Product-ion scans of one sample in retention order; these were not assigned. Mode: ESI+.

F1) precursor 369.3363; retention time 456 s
268.261(7)
324.326(100)
325.330(13)

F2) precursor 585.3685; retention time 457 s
157.099(9)
159.114(8)
165.093(16)
175.148(10)
195.119(8)
199.132(11)
209.134(11)
221.154(21)
222.151(7)
222.165(8)
249.163(8)
426.312(9)
491.352(9)
492.359(100)

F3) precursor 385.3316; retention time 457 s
269.248(2)
324.326(100)
325.331(21)
347.223(3)
368.387(8)

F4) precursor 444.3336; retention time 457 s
156.003(100)
156.089(24)
168.034(26)
214.871(24)
241.116(54)
248.203(25)
321.789(26)
323.092(69)
347.782(31)
359.223(26)
362.170(51)
372.209(25)
389.209(92)
440.164(24)

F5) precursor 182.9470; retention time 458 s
151.074(100)
159.115(22)
167.060(32)
178.125(27)

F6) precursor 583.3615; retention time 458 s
157.102(7)
159.113(7)
163.113(8)
165.091(11)
183.116(6)
187.150(6)
197.131(10)
203.143(14)
209.130(8)
221.148(9)
221.158(15)
283.267(8)
491.355(100)
492.356(29)

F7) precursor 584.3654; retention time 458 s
159.117(12)
165.088(11)
171.121(12)
173.134(12)
175.147(11)
183.117(12)
185.131(8)
197.132(8)
203.144(12)
209.133(13)
221.151(46)
385.285(8)
491.356(100)
492.358(42)

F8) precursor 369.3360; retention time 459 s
268.252(3)
268.262(10)
269.270(3)
283.270(3)
311.298(2)
324.326(100)
325.329(19)
329.202(2)
354.340(2)

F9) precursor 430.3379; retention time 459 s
311.295(100)
312.298(17)
313.301(2)

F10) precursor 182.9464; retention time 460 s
150.088(100)
159.085(67)
160.104(82)
164.117(76)
165.977(85)
171.179(91)

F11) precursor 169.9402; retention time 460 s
151.076(39)
152.070(29)
155.979(100)
157.096(29)
157.976(44)
167.908(54)
168.078(29)

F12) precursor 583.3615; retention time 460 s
157.098(15)
165.091(23)
173.134(31)
203.142(14)
209.129(12)
221.153(46)
223.150(10)
265.198(12)
300.207(11)
399.284(10)
425.306(13)
491.356(100)
492.354(25)
492.380(14)

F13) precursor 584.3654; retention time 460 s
157.102(23)
165.090(20)
169.103(11)
171.114(18)
173.131(21)
209.132(11)
221.153(50)
261.177(12)
299.205(13)
491.340(27)
491.357(100)
492.346(19)
492.364(23)
492.375(11)

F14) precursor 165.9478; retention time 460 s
155.970(100)

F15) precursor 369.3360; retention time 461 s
268.264(16)
269.266(4)
311.294(2)
324.327(100)
325.330(19)
331.183(4)
343.251(2)

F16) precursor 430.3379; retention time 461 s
311.295(100)
312.298(15)

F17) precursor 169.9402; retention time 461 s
151.148(42)
153.071(30)
155.971(100)
159.106(59)
168.085(35)

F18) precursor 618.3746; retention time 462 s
157.100(46)
159.117(35)
167.106(41)
171.117(38)
181.126(32)
183.117(37)
197.131(52)
209.132(43)
211.149(39)
215.145(36)
221.156(34)
225.151(32)
233.154(100)
255.175(81)

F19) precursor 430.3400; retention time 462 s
311.295(100)
312.298(20)

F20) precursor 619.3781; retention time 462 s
157.100(73)
159.115(46)
167.105(51)
169.101(33)
171.116(52)
181.123(36)
185.132(47)
197.134(79)
209.131(43)
211.146(50)
215.142(28)
223.146(38)
233.155(97)
255.174(100)

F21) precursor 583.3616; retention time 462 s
157.103(13)
165.087(14)
165.097(11)
183.115(13)
197.128(10)
203.141(17)
207.139(11)
209.132(15)
221.155(42)
237.167(11)
283.208(10)
399.283(10)
491.354(100)
492.354(37)

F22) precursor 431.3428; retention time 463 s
311.295(100)
312.298(24)

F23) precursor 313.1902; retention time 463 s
229.867(100)

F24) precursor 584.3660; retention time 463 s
158.104(9)
159.114(10)
161.138(9)
165.092(16)
171.117(14)
175.145(11)
183.117(10)
207.138(14)
221.155(44)
251.177(10)
491.353(100)
492.348(17)
492.368(11)
493.369(13)

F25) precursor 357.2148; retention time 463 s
317.110(32)
317.206(38)
317.231(23)
319.187(22)
320.251(92)
340.346(47)
340.356(100)
340.369(60)

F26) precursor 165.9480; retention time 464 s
165.064(3)
165.074(2)
165.088(1)
165.104(1)
165.126(2)
165.982(100)
166.071(2)
166.083(2)
166.097(1)
166.109(1)
166.121(2)

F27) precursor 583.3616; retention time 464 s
157.103(8)
165.091(15)
171.116(12)
173.132(6)
175.150(6)
187.146(8)
197.127(8)
203.147(6)
207.137(7)
221.152(33)
221.162(12)
446.336(7)
491.353(100)
492.360(17)

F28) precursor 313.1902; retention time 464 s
187.116(46)
212.212(50)
231.973(47)
233.012(100)
233.857(62)
254.259(58)
268.272(53)
269.219(64)
270.247(67)
273.185(50)
275.049(47)
287.053(52)
291.213(52)
299.206(54)

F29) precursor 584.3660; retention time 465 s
157.101(26)
159.117(28)
165.095(18)
175.146(16)
183.114(26)
187.148(16)
203.144(16)
207.115(23)
221.153(91)
299.202(18)
443.181(15)
491.356(100)
492.347(34)
492.369(21)

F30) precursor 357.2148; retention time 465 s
315.189(8)
317.210(18)
318.232(21)
319.215(9)
319.231(18)
319.250(12)
320.257(99)
320.280(13)
321.263(15)
322.348(10)
323.347(8)
340.356(100)
341.375(11)
342.262(8)

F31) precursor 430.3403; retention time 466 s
311.295(100)
312.298(15)

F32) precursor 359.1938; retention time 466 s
268.296(13)
268.309(9)
269.300(11)
322.350(9)
340.359(100)
341.364(26)
359.192(6)

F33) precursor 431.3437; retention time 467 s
311.295(100)
312.299(20)

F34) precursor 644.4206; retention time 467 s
165.093(45)
173.090(50)
201.139(46)
251.166(84)
261.090(58)
261.220(54)
269.141(51)
311.213(100)
316.762(45)
367.171(55)
384.821(51)
479.709(45)
486.471(43)
605.393(47)

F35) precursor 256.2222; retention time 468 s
168.125(22)
173.146(23)
176.008(40)
183.987(25)
195.123(26)
209.140(18)
215.046(28)
216.031(24)
217.001(26)
219.024(20)
230.244(57)
230.254(26)
240.233(100)
256.225(46)

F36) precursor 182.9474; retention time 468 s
157.103(92)
161.007(62)
164.117(82)
165.046(100)
180.825(74)

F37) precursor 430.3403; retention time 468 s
311.294(100)
312.298(23)

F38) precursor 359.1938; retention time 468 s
190.174(3)
268.290(3)
268.303(8)
296.329(3)
310.348(7)
322.346(9)
340.360(100)
341.360(23)

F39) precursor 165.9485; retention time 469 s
155.015(44)
155.981(100)

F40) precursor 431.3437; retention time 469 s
311.295(100)
312.299(23)
313.304(2)

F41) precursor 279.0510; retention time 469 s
195.914(13)
201.048(28)
202.055(8)
213.890(11)
235.170(16)
236.172(100)
238.968(15)
238.977(7)
240.890(13)
240.974(10)
241.885(27)

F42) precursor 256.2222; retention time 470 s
154.047(78)
159.040(65)
173.085(60)
175.117(82)
193.116(82)
206.109(87)
208.950(75)
214.895(60)
216.072(100)
217.058(73)
219.055(67)
230.249(98)
240.236(90)
241.284(70)

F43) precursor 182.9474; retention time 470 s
164.024(29)
165.054(100)
166.115(25)
166.975(25)
167.053(55)
178.939(25)

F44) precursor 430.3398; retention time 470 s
311.295(100)
312.298(16)

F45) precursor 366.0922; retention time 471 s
161.137(22)
243.094(21)
243.105(41)
277.171(15)
283.955(18)
324.315(41)
324.331(100)
325.216(55)
325.230(20)
325.331(13)
327.192(12)
329.199(12)
338.364(12)
348.292(14)

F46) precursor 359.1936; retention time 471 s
317.211(24)
319.230(30)
340.358(100)
340.373(41)
341.358(29)

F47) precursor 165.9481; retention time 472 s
155.971(100)

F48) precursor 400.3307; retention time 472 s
281.249(4)
283.263(100)
284.268(15)
311.295(56)
312.299(12)
382.407(5)

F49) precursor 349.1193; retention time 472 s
206.972(5)
211.145(4)
277.051(4)
289.212(4)
291.232(4)
309.041(5)
309.124(3)
309.174(7)
309.210(6)
309.239(4)
311.137(4)
311.199(100)
312.201(9)
335.217(7)

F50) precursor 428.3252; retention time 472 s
309.277(5)
309.288(2)
311.294(100)
312.299(14)
324.326(6)

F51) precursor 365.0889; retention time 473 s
165.094(21)
181.122(21)
187.107(20)
190.137(34)
229.127(21)
253.149(20)
278.858(23)
283.230(24)
283.949(22)
285.101(42)
323.199(37)
324.327(62)
325.214(100)
328.235(36)

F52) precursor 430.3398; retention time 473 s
310.310(2)
311.294(100)
312.298(19)

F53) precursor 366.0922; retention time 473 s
161.101(16)
189.164(12)
194.093(8)
277.182(11)
285.098(18)
285.108(20)
313.095(8)
324.331(100)
325.209(20)
325.223(17)
326.215(8)
327.210(11)
328.230(12)
333.274(15)

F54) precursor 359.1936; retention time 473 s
268.297(38)
340.355(100)

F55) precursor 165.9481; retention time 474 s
155.974(100)

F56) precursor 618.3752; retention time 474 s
157.097(43)
157.105(31)
159.118(31)
161.098(30)
167.107(34)
171.119(30)
181.122(33)
183.115(36)
197.131(72)
221.154(34)
223.149(37)
225.151(35)
233.151(100)
255.175(69)

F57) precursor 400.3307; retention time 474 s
281.248(2)
283.264(100)
284.266(16)
296.295(3)
311.294(22)
312.297(8)

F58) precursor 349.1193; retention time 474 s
150.111(3)
277.102(3)
289.258(2)
311.132(3)
311.200(100)
312.190(4)
312.203(6)
312.212(2)
317.257(3)

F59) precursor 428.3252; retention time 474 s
309.279(8)
310.309(22)
311.295(100)
312.300(11)
324.327(15)
325.334(3)

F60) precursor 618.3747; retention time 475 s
157.100(64)
159.117(35)
171.116(43)
181.121(34)
183.119(36)
185.132(30)
195.117(30)
197.132(65)
209.134(44)
211.147(33)
221.153(39)
225.153(31)
233.154(100)
255.175(74)

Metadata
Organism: Zostera marina
Study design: Eelgrass (Zostera marina) leaf surface and whole tissue metabolites were compared across extraction methods by LC-MS/MS to understand chemical defence against epiphytic yeasts. Surface extracts were obtained by C18 adsorption or isopropanol dipping, and whole leaf extracts by methanol extraction before and after surface removal.
Extract: whole leaf, methanol ASE
Method: UPLC-QTOF DDA MS/MS, 1 uL injection
Material: leaf
Data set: Zostera 171106 CDWpeak 150-1200mz
